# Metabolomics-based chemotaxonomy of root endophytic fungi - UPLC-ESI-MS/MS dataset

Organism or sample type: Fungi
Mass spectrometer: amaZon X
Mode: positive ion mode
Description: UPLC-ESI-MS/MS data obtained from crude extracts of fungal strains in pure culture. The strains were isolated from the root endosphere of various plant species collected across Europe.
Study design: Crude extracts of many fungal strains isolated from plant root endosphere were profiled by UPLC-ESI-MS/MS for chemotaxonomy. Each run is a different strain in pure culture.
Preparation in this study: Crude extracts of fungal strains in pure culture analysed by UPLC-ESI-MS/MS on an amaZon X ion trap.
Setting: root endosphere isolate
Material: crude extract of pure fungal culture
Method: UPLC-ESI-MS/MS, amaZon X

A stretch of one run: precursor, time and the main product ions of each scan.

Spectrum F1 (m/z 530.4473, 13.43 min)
295.183 (183), 297.225 (261), 323.276 (255), 324.210 (81), 407.198 (290), 448.188 (96), 462.206 (71), 469.219 (114), 485.194 (155), 494.237 (72), 495.225 (185), 512.237 (341), 513.226 (999), 514.204 (295)

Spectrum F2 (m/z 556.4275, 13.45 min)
262.147 (278), 274.138 (207), 371.164 (197), 389.183 (999), 420.177 (954), 421.137 (187), 510.226 (315), 515.122 (174), 528.230 (284), 530.164 (291), 537.325 (315), 538.016 (353), 538.358 (989), 539.246 (755)

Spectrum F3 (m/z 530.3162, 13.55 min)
251.096 (999), 263.145 (184), 281.191 (196), 297.178 (221), 323.205 (642), 324.186 (270), 406.148 (300), 407.181 (182), 420.202 (163), 510.263 (558), 511.254 (369), 512.222 (972), 513.215 (882), 514.270 (163)

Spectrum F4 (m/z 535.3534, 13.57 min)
168.067 (100), 252.094 (123), 253.032 (99), 283.194 (331), 284.244 (92), 349.196 (133), 367.211 (331), 406.124 (95), 424.206 (165), 438.169 (111), 465.274 (152), 516.271 (999), 517.259 (564), 518.293 (170)

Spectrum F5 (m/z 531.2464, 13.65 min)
233.062 (201), 234.098 (40), 235.148 (33), 251.074 (999), 252.089 (140), 513.296 (287), 514.275 (336), 515.301 (71)

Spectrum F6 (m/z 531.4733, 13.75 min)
207.016 (58), 233.087 (146), 251.054 (999), 252.040 (105), 495.296 (83), 512.271 (42), 513.282 (186), 514.261 (158), 515.246 (54), 529.326 (85)

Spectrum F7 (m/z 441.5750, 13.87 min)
135.157 (160), 149.095 (151), 159.042 (182), 175.143 (160), 187.177 (160), 189.092 (185), 203.161 (219), 215.101 (175), 233.150 (165), 235.050 (148), 287.134 (170), 341.182 (154), 405.297 (301), 423.169 (999)

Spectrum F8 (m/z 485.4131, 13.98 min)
200.129 (144), 203.013 (261), 205.036 (733), 206.137 (274), 261.161 (141), 347.142 (158), 355.179 (146), 410.267 (200), 423.166 (208), 441.226 (999), 442.160 (169), 466.265 (545), 467.262 (458), 468.282 (341)

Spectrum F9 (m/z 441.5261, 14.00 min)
161.149 (169), 171.132 (195), 221.059 (175), 235.148 (211), 242.140 (233), 270.193 (180), 341.229 (207), 405.323 (192), 409.229 (184), 410.246 (297), 411.319 (319), 422.401 (213), 423.285 (999), 424.334 (971)

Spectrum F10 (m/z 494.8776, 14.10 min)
268.325 (40), 270.284 (999), 271.230 (140), 298.264 (167), 299.212 (33)

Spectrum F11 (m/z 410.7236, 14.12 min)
189.030 (187), 217.175 (90), 229.008 (92), 257.093 (100), 269.138 (130), 283.110 (283), 284.111 (115), 285.152 (999), 286.199 (147), 311.191 (114), 339.133 (304), 391.260 (162), 393.238 (237), 394.224 (105)

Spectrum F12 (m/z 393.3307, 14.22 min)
112.893 (94), 113.123 (56), 149.004 (999), 149.915 (72), 166.984 (190), 259.774 (38), 260.156 (78), 260.782 (140), 261.128 (45), 279.031 (424), 280.115 (61), 281.147 (428), 282.114 (59), 375.198 (51)

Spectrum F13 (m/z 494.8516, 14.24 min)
213.049 (154), 215.064 (143), 255.141 (445), 270.303 (999), 271.315 (202), 283.109 (390), 381.048 (154), 393.245 (141), 453.191 (166), 459.272 (122), 475.276 (292), 476.235 (467), 477.235 (142), 478.278 (261)

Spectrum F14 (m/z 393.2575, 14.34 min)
113.101 (114), 149.016 (999), 166.975 (207), 251.061 (113), 267.212 (100), 268.175 (363), 269.097 (104), 279.060 (605), 280.071 (99), 281.106 (223), 291.176 (116), 373.192 (89), 375.253 (151), 391.165 (103)

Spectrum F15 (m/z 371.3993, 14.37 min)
110.920 (140), 117.050 (205), 129.068 (824), 135.120 (194), 147.008 (898), 177.022 (145), 240.829 (465), 242.149 (283), 259.129 (999), 282.210 (164), 324.281 (129), 325.264 (183), 334.238 (218), 353.054 (265)

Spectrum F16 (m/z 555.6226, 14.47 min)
255.076 (102), 270.251 (51), 271.097 (55), 273.060 (999), 274.030 (142), 277.050 (53), 295.239 (65), 298.287 (220), 313.162 (187), 510.200 (49), 536.326 (51), 537.409 (112), 538.332 (129), 547.104 (109)

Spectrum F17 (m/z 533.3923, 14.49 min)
233.066 (395), 251.084 (999), 252.082 (173), 349.153 (138), 461.271 (182), 487.225 (163), 489.268 (138), 498.267 (109), 514.233 (323), 514.826 (111), 515.262 (513), 516.312 (235), 517.319 (103), 531.341 (321)

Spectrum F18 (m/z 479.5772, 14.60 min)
197.045 (999), 197.977 (80), 206.084 (71), 265.320 (110), 284.076 (52), 338.178 (52), 394.242 (55), 421.378 (117), 434.712 (78), 435.463 (80), 458.375 (55), 458.924 (66), 461.469 (91), 463.372 (89)

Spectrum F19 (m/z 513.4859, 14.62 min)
234.027 (358), 253.055 (315), 255.044 (427), 256.237 (567), 283.257 (608), 327.136 (708), 429.258 (925), 469.221 (293), 476.150 (370), 479.310 (949), 494.309 (999), 495.346 (617), 496.273 (939), 511.338 (551)

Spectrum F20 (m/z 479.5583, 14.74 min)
193.022 (172), 197.059 (999), 198.077 (115), 239.030 (192), 283.181 (136), 409.085 (142), 423.773 (133), 435.362 (123), 447.867 (135), 458.177 (136), 458.781 (140), 460.463 (169), 461.356 (466), 462.352 (258)

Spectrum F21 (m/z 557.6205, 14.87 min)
168.084 (257), 173.022 (399), 199.147 (460), 255.147 (292), 277.054 (416), 282.117 (252), 284.959 (350), 371.240 (309), 396.851 (372), 513.180 (999), 523.178 (288), 539.246 (284), 548.022 (498), 548.440 (384)

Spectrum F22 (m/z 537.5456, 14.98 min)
197.080 (154), 213.049 (54), 255.110 (999), 256.135 (162), 479.364 (57), 491.241 (43)

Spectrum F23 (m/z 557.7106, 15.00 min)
273.078 (999), 274.047 (496), 275.067 (293), 371.087 (284), 502.308 (298), 513.291 (373), 521.126 (273), 521.394 (346), 528.325 (263), 538.282 (413), 539.212 (514), 547.099 (270), 549.187 (261), 550.158 (549)

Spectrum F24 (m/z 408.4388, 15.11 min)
226.122 (275), 240.167 (153), 268.150 (247), 308.195 (99), 322.212 (110), 350.259 (999), 351.238 (308), 364.243 (262), 366.279 (874), 367.306 (190), 380.251 (326), 381.244 (117), 390.272 (295), 391.242 (112)

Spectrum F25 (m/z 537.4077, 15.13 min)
197.045 (160), 213.050 (99), 214.065 (76), 251.107 (83), 255.099 (999), 256.188 (120), 287.028 (67), 385.225 (57), 479.341 (74), 491.235 (229), 492.378 (74), 497.181 (106), 518.357 (100), 520.279 (91)

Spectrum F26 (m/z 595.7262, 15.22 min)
255.100 (313), 271.110 (171), 313.140 (999), 314.153 (159)

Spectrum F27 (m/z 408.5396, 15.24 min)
226.102 (335), 227.138 (117), 240.084 (132), 268.084 (216), 322.216 (139), 350.219 (799), 351.220 (227), 364.255 (375), 366.266 (999), 367.272 (171), 380.308 (357), 381.259 (132), 390.205 (294), 391.202 (192)

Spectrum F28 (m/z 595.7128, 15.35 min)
213.032 (61), 255.099 (386), 256.114 (59), 271.087 (234), 313.145 (999), 314.121 (136), 315.144 (52)

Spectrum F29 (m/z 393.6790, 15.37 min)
133.108 (32), 134.108 (999), 135.141 (89), 171.071 (58), 173.079 (415), 174.103 (35), 213.095 (77), 252.162 (66), 267.115 (33), 282.239 (75), 308.228 (42), 322.255 (311), 323.215 (274), 324.222 (51)

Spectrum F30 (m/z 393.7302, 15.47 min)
134.136 (55), 171.073 (41), 199.105 (69), 211.127 (66), 251.117 (65), 267.143 (157), 268.123 (999), 269.143 (274), 283.215 (44), 291.138 (58), 309.183 (63), 323.181 (40), 335.169 (131), 375.301 (67)

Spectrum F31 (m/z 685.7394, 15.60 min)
372.085 (314), 387.243 (482), 388.117 (371), 429.178 (784), 515.303 (486), 601.392 (321), 613.228 (324), 640.183 (999), 642.183 (394), 650.429 (290), 656.303 (283), 668.285 (335), 680.522 (276), 683.373 (274)

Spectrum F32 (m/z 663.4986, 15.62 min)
336.066 (42), 495.230 (291), 496.214 (156), 497.192 (34), 549.343 (42), 551.271 (950), 552.218 (400), 607.275 (999), 608.297 (271)

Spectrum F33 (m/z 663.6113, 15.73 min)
336.135 (66), 495.253 (256), 496.239 (172), 497.193 (53), 549.269 (94), 550.171 (31), 551.266 (827), 552.258 (327), 553.268 (47), 607.278 (999), 608.236 (235)

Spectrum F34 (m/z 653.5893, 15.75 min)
271.103 (101), 313.145 (340), 314.214 (72), 317.117 (57), 329.105 (244), 371.186 (999), 372.184 (146), 373.148 (46), 466.147 (35), 527.188 (39), 607.284 (30)

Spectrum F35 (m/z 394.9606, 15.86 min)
134.090 (197), 199.053 (243), 213.074 (178), 251.139 (289), 267.114 (254), 268.118 (963), 269.197 (589), 293.161 (208), 311.177 (498), 323.197 (354), 335.243 (211), 337.228 (348), 375.240 (208), 377.282 (999)

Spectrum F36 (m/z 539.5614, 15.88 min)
197.074 (163), 213.037 (77), 255.076 (999), 256.157 (255), 282.164 (30), 311.279 (110), 327.228 (113)

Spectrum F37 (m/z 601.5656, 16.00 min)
198.116 (84), 255.806 (84), 285.241 (75), 318.291 (90), 349.116 (999), 350.145 (127), 410.835 (71), 459.267 (69), 540.238 (69), 545.381 (128), 565.405 (90), 582.474 (155), 583.173 (97), 584.524 (70)

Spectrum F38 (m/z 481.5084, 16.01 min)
283.083 (57), 325.183 (152), 355.172 (999), 356.149 (223), 357.125 (34), 453.184 (47), 465.316 (51)

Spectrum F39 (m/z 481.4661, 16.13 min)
239.060 (342), 265.202 (148), 283.149 (718), 355.175 (999), 356.193 (185), 410.117 (160), 436.327 (214), 459.242 (358), 462.352 (174), 463.359 (269), 464.364 (394), 465.007 (190), 465.282 (250), 466.268 (177)

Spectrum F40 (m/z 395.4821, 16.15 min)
214.151 (159), 251.102 (287), 253.116 (127), 269.149 (715), 270.220 (130), 271.191 (127), 293.173 (168), 311.173 (663), 312.074 (133), 376.187 (107), 376.967 (135), 377.290 (999), 378.140 (128), 378.317 (110)

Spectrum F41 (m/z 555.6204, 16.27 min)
273.073 (30), 327.172 (47), 371.187 (55), 461.280 (120), 519.368 (999), 520.350 (250), 521.343 (60), 528.294 (77), 537.328 (34)

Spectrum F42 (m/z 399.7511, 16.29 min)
145.014 (59), 147.055 (999), 148.041 (53), 164.040 (258), 239.084 (63), 246.053 (49), 296.228 (85), 299.072 (70), 300.098 (80), 327.345 (101), 354.015 (57), 369.275 (47), 381.322 (85), 382.205 (120)

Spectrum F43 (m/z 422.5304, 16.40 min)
134.089 (273), 148.142 (106), 195.096 (173), 196.081 (99), 260.184 (226), 274.203 (149), 296.213 (117), 322.222 (131), 336.198 (999), 337.203 (389), 338.264 (153), 350.137 (104), 351.164 (78), 377.262 (129)

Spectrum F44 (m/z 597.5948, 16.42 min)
255.065 (392), 265.053 (127), 271.128 (480), 313.165 (999), 314.260 (236), 317.106 (138), 371.116 (125), 406.693 (135), 468.116 (142), 551.319 (186), 552.172 (137), 556.622 (173), 578.365 (131), 582.086 (130)

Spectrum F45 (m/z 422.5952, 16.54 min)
134.109 (812), 135.142 (70), 148.075 (137), 195.166 (88), 239.091 (66), 274.167 (62), 296.144 (133), 322.227 (155), 336.257 (999), 337.240 (506), 338.292 (162), 350.265 (113), 377.212 (116), 405.157 (63)

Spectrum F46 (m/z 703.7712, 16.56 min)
263.104 (122), 285.104 (74), 350.147 (178), 419.139 (860), 420.148 (289), 483.148 (79), 569.263 (999), 570.321 (209), 570.481 (108), 570.674 (76), 577.359 (170), 635.467 (101), 654.054 (81), 701.170 (85)

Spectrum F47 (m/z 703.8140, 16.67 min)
231.977 (140), 313.225 (116), 350.158 (999), 351.087 (168), 419.135 (335), 477.318 (110), 503.124 (122), 534.772 (133), 569.315 (260), 577.195 (484), 642.128 (272), 684.363 (130), 686.991 (142), 694.366 (108)

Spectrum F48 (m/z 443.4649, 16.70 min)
255.116 (326), 261.074 (999), 262.065 (237), 306.334 (272), 318.203 (246), 344.176 (378), 383.229 (336), 389.231 (276), 397.178 (566), 399.241 (289), 414.354 (228), 423.961 (254), 425.212 (519), 427.090 (301)

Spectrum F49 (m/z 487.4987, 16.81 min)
175.199 (363), 244.096 (299), 263.238 (256), 297.335 (284), 305.039 (999), 313.320 (437), 315.063 (492), 348.147 (330), 399.369 (272), 440.937 (299), 442.238 (381), 449.804 (336), 469.398 (348), 471.233 (495)

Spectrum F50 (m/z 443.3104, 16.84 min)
232.117 (235), 261.056 (999), 261.998 (409), 266.115 (264), 273.751 (283), 315.166 (539), 328.709 (197), 337.138 (414), 344.123 (185), 397.209 (509), 424.254 (316), 425.256 (173), 426.319 (300), 427.228 (209)

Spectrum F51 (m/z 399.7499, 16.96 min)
121.125 (63), 147.036 (999), 147.974 (100), 164.086 (134), 217.103 (51), 297.223 (49), 300.110 (121), 307.085 (58), 311.353 (73), 368.145 (104), 380.156 (73), 381.192 (142), 382.338 (109), 394.687 (73)

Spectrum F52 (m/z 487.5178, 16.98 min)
160.952 (281), 305.147 (999), 309.303 (203), 315.135 (311), 331.241 (271), 342.241 (184), 377.116 (297), 418.303 (194), 430.317 (205), 441.175 (261), 445.236 (391), 467.992 (187), 469.174 (251), 470.409 (215)

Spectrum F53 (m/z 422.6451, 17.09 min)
134.089 (60), 148.100 (69), 195.065 (65), 322.183 (89), 323.163 (53), 336.228 (999), 337.199 (206), 350.276 (129), 351.253 (61), 364.305 (47), 377.243 (56), 405.250 (33)

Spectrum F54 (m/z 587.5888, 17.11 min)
335.113 (469), 336.130 (73), 471.386 (108), 474.268 (478), 475.245 (415), 528.419 (100), 530.302 (999), 531.214 (436), 532.276 (109), 543.331 (102), 550.272 (89), 560.164 (93), 561.678 (96), 571.272 (78)

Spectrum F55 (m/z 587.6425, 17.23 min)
281.173 (138), 331.097 (126), 335.123 (275), 444.147 (122), 445.241 (160), 474.286 (819), 475.339 (379), 530.212 (999), 531.312 (516), 565.648 (167), 570.354 (214), 571.227 (276), 575.117 (145), 576.959 (109)

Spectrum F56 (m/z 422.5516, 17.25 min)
148.054 (126), 195.084 (727), 239.163 (255), 311.171 (136), 322.187 (198), 336.214 (999), 337.264 (293), 350.111 (93), 362.286 (131), 377.119 (471), 377.430 (184), 378.991 (87), 405.122 (166), 405.264 (108)

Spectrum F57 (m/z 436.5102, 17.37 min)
134.106 (273), 148.114 (185), 195.096 (129), 322.218 (86), 336.221 (644), 337.245 (232), 350.254 (999), 351.220 (357), 352.278 (50), 364.255 (83), 378.304 (43), 390.774 (58), 391.226 (118), 391.960 (46)

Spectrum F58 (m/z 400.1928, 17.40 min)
119.090 (47), 135.104 (51), 147.029 (999), 148.099 (117), 164.021 (176), 198.971 (50), 199.981 (48), 217.033 (71), 296.306 (85), 300.085 (117), 311.237 (104), 315.147 (84), 355.161 (48), 380.259 (63)

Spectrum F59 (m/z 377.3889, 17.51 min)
183.084 (116), 195.060 (87), 223.164 (113), 237.068 (99), 251.125 (402), 252.166 (173), 253.121 (182), 269.249 (135), 283.176 (194), 293.155 (999), 294.120 (258), 297.180 (142), 307.191 (298), 335.237 (84)

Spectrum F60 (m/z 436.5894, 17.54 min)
134.055 (71), 148.112 (74), 195.082 (147), 239.060 (96), 322.224 (105), 336.242 (850), 337.291 (245), 338.251 (78), 350.269 (999), 351.314 (220), 364.314 (136), 365.219 (50), 391.131 (48), 419.370 (60)

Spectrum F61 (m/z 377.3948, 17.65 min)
157.087 (247), 171.079 (276), 195.039 (410), 213.120 (238), 223.066 (261), 249.142 (232), 251.199 (368), 253.177 (320), 283.228 (356), 284.199 (199), 293.154 (999), 294.164 (211), 307.228 (399), 321.178 (208)

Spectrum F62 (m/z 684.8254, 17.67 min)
268.938 (67), 355.017 (239), 356.030 (75), 358.908 (49), 359.898 (34), 429.020 (999), 430.012 (318), 430.971 (129)

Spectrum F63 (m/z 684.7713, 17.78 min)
268.982 (89), 354.989 (248), 356.032 (85), 357.019 (42), 358.920 (50), 359.947 (69), 375.159 (44), 375.748 (42), 377.235 (45), 393.328 (44), 393.673 (59), 428.986 (999), 430.005 (398), 431.002 (145)

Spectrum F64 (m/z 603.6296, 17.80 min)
188.934 (213), 245.147 (254), 247.255 (334), 265.162 (999), 320.145 (223), 471.197 (222), 529.348 (300), 529.596 (295), 557.238 (351), 565.024 (246), 579.897 (217), 581.093 (323), 583.242 (233), 584.474 (364)

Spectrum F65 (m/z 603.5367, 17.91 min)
265.168 (999), 321.056 (443), 323.343 (439), 339.280 (417), 399.215 (794), 447.928 (410), 468.053 (410), 529.324 (957), 530.338 (497), 575.521 (423), 578.523 (437), 579.870 (555), 586.381 (452), 588.679 (863)

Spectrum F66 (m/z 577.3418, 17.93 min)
247.195 (120), 265.242 (156), 503.158 (216), 528.164 (143), 529.224 (121), 547.154 (245), 547.653 (393), 548.100 (289), 556.125 (999), 556.629 (811), 557.099 (396), 557.551 (251), 558.121 (166), 575.245 (195)

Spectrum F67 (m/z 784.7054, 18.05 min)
511.209 (206), 529.394 (221), 534.257 (184), 575.512 (216), 599.434 (999), 600.493 (577), 662.993 (403), 690.147 (236), 739.471 (264), 758.581 (363), 764.454 (292), 765.461 (188), 771.305 (193), 776.860 (376)

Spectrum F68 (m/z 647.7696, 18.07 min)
234.981 (89), 273.120 (56), 291.048 (118), 329.142 (97), 347.146 (144), 385.163 (301), 386.175 (117), 441.234 (999), 442.245 (324), 479.241 (51), 535.204 (65), 591.298 (499), 592.309 (126), 628.967 (55)

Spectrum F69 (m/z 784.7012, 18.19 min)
352.653 (192), 503.272 (174), 522.186 (226), 528.209 (170), 575.451 (171), 599.401 (999), 600.397 (539), 647.897 (164), 711.710 (188), 738.624 (160), 747.327 (147), 763.177 (154), 766.425 (189), 767.244 (162)

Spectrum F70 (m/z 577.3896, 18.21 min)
187.147 (507), 239.093 (740), 265.178 (800), 302.053 (505), 478.679 (556), 479.387 (641), 535.763 (563), 537.513 (562), 547.532 (630), 548.513 (513), 556.023 (611), 556.482 (999), 557.538 (508), 558.232 (739)

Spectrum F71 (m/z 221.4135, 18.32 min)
111.044 (999), 112.084 (62), 121.895 (49), 137.923 (170), 146.991 (103), 163.080 (130), 173.084 (110), 192.892 (324), 199.928 (165), 201.920 (482), 202.835 (64), 203.227 (243), 214.865 (108), 218.928 (168)

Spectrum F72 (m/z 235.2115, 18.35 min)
146.987 (427), 152.943 (204), 157.060 (549), 159.078 (916), 161.124 (278), 175.034 (530), 176.183 (275), 185.050 (390), 189.085 (999), 191.098 (709), 193.087 (290), 203.038 (511), 207.048 (327), 216.973 (280)

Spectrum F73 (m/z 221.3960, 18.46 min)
111.020 (129), 122.082 (999), 137.115 (171), 140.087 (422), 163.179 (440), 165.084 (322), 176.958 (114), 179.928 (877), 190.959 (419), 192.936 (476), 199.865 (135), 202.834 (110), 204.994 (582), 211.116 (605)

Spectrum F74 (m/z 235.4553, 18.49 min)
131.087 (340), 147.027 (621), 157.046 (794), 159.069 (999), 164.959 (365), 175.099 (642), 176.057 (297), 184.967 (277), 189.115 (961), 191.125 (718), 202.083 (270), 203.099 (825), 207.020 (330), 216.891 (502)

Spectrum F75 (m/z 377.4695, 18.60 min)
197.132 (310), 209.193 (200), 250.133 (196), 251.170 (999), 252.092 (227), 269.057 (282), 277.044 (217), 278.931 (529), 293.194 (396), 320.760 (276), 321.267 (187), 332.067 (288), 332.906 (267), 361.217 (252)

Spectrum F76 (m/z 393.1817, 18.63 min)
112.953 (344), 134.071 (354), 148.998 (885), 167.026 (530), 173.103 (400), 249.107 (389), 251.131 (498), 253.035 (377), 267.138 (875), 268.056 (937), 375.245 (340), 376.171 (999), 377.202 (570), 379.184 (369)

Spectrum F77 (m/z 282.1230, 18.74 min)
111.056 (138), 149.058 (184), 153.047 (175), 163.073 (220), 165.126 (193), 179.970 (999), 180.097 (169), 181.066 (243), 216.970 (120), 236.877 (215), 247.197 (579), 248.242 (119), 263.045 (272), 265.229 (796)

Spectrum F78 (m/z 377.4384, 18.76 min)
159.062 (189), 171.044 (128), 197.012 (159), 209.066 (126), 249.148 (168), 251.130 (999), 253.140 (149), 269.010 (298), 278.880 (276), 293.125 (200), 296.217 (140), 331.993 (158), 361.253 (151), 362.164 (188)

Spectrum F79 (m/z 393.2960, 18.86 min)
148.963 (447), 149.977 (237), 182.094 (234), 242.227 (188), 249.062 (245), 267.102 (330), 268.120 (971), 269.080 (355), 279.079 (197), 281.148 (388), 335.181 (193), 369.990 (162), 370.885 (185), 376.263 (999)

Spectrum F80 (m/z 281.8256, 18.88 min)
149.118 (134), 151.052 (106), 153.011 (159), 163.051 (142), 177.187 (103), 179.981 (999), 191.138 (119), 236.852 (263), 245.209 (238), 247.217 (956), 252.922 (137), 263.171 (282), 264.003 (115), 265.205 (836)

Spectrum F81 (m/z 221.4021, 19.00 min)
108.989 (293), 111.009 (999), 111.109 (205), 136.990 (474), 153.053 (750), 160.897 (698), 165.108 (567), 179.084 (367), 190.989 (180), 203.179 (290), 203.805 (910), 203.985 (329), 218.751 (421), 218.967 (316)

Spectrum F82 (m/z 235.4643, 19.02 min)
147.082 (342), 157.048 (354), 159.074 (999), 175.098 (396), 176.039 (222), 179.048 (242), 185.072 (370), 189.091 (677), 191.087 (654), 193.042 (219), 202.121 (145), 203.074 (456), 207.112 (446), 217.074 (322)

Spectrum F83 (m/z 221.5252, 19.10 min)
111.082 (999), 120.926 (72), 150.198 (30), 164.989 (91), 175.136 (554), 176.864 (76), 192.928 (234), 200.022 (329), 200.928 (267), 203.859 (76), 204.055 (245), 204.958 (81), 220.023 (109)

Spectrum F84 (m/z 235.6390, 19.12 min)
107.095 (369), 147.069 (374), 152.961 (302), 157.057 (659), 159.051 (229), 175.201 (762), 185.005 (314), 189.015 (579), 191.172 (999), 193.055 (533), 203.080 (581), 207.153 (279), 215.966 (279), 217.106 (379)

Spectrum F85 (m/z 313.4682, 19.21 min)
123.129 (731), 137.085 (557), 159.084 (436), 183.178 (430), 212.053 (638), 239.109 (814), 257.195 (999), 267.147 (430), 269.084 (757), 269.866 (930), 294.045 (538), 294.900 (452), 296.053 (460), 297.084 (842)

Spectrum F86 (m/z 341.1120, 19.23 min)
105.003 (460), 109.091 (999), 123.067 (508), 223.117 (296), 243.084 (276), 247.072 (494), 265.192 (390), 294.859 (456), 295.156 (683), 309.991 (275), 322.001 (391), 322.959 (363), 323.185 (339), 325.709 (271)

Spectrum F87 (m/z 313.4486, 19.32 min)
121.074 (708), 140.084 (378), 145.116 (387), 160.926 (316), 165.147 (605), 172.147 (464), 211.896 (347), 214.084 (315), 256.991 (553), 258.272 (575), 266.116 (371), 292.803 (999), 293.959 (357), 296.056 (341)

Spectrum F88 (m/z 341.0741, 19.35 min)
109.128 (392), 123.115 (416), 149.084 (410), 191.147 (414), 247.149 (435), 265.174 (660), 285.218 (417), 289.210 (390), 294.755 (423), 295.055 (427), 305.147 (422), 306.120 (481), 322.136 (999), 324.027 (574)
